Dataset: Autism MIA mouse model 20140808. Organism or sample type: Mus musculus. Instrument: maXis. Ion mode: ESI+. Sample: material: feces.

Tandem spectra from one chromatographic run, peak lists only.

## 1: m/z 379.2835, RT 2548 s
379.279 100
377.321 52
377.272 24
377.225 26
377.194 25
376.317 37
362.370 22
360.182 28
360.103 22
359.137 20
297.206 22
267.025 25
259.213 21
242.254 37
215.271 25
186.096 24
184.078 23
135.109 25

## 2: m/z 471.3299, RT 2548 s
471.328 100
469.324 92
469.291 51
453.332 39
451.336 41
345.225 42
337.307 44
329.176 34
297.172 46
293.005 37
274.169 38
270.975 34
227.135 36
207.208 39
202.136 35
182.103 36
175.162 35
171.013 49

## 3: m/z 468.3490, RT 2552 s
466.824 77
466.433 84
466.384 100
466.317 76
465.332 79
456.279 60
425.061 68
413.337 65
358.275 67
324.224 64
316.192 75
286.153 60
278.180 60
228.146 63
220.103 67
217.136 63
187.153 63
148.062 64

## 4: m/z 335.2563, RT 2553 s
335.256 100
333.344 10
333.247 7
333.194 6
333.171 7
332.333 5
321.334 6
318.120 6
312.217 7
311.273 6
301.369 5
295.204 5
292.022 5
283.954 7
197.158 7
137.118 5
122.087 7
107.062 7

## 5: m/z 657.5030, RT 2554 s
657.494 96
655.480 100
654.899 39
654.455 44
636.492 28
621.943 29
621.410 52
620.912 49
620.404 46
498.321 38
405.271 28
360.261 31
330.223 30
303.204 28
218.777 28
194.154 28
107.081 29
96.082 33

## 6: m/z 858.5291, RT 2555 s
858.530 75
855.583 40
855.554 54
854.603 55
840.475 49
818.960 40
674.517 39
673.527 65
603.417 37
572.338 37
503.447 40
498.903 65
423.161 41
362.934 69
273.698 53
207.995 61
202.178 37
184.074 100

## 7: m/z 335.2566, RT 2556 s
335.255 100
333.356 5
333.243 10
333.228 6
332.334 7
321.133 6
319.312 6
278.289 6
265.955 6
261.941 5
241.231 5
238.094 7
209.124 6
149.133 5
138.903 7
135.111 5
133.108 5
62.090 5

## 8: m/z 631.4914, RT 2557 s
631.486 100
629.478 32
629.444 71
628.920 25
628.866 24
628.509 29
628.398 52
586.418 23
564.489 23
543.015 25
439.910 23
402.270 19
351.249 20
341.301 23
296.226 20
139.081 21
129.067 20
109.100 21

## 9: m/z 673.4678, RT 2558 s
671.473 100
671.111 39
670.476 53
653.503 36
642.422 59
544.873 37
533.359 38
499.353 39
422.354 41
382.292 35
377.246 52
357.277 37
355.269 34
353.296 35
338.234 37
337.259 44
211.087 39
209.124 35

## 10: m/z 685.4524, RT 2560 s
683.475 35
683.444 100
682.503 36
682.492 40
618.505 38
617.521 46
545.451 53
515.388 34
419.214 43
387.210 34
351.207 38
328.140 37
302.190 35
276.104 34
217.854 42
196.962 37
164.007 56
156.035 34

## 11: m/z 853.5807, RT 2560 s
853.580 100
851.789 34
851.580 71
850.459 33
850.044 60
809.522 33
784.486 34
710.439 37
684.503 37
614.411 32
583.675 34
465.318 33
439.317 34
379.261 36
316.132 32
208.000 37
120.964 44
110.022 36

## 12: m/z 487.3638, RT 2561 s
487.362 46
485.362 100
484.373 16
430.283 10
427.376 11
395.060 10
363.294 11
358.259 10
340.704 11
294.210 10
291.784 11
187.155 10
177.115 10
177.048 11
172.115 10
129.983 11
117.916 13
100.074 11
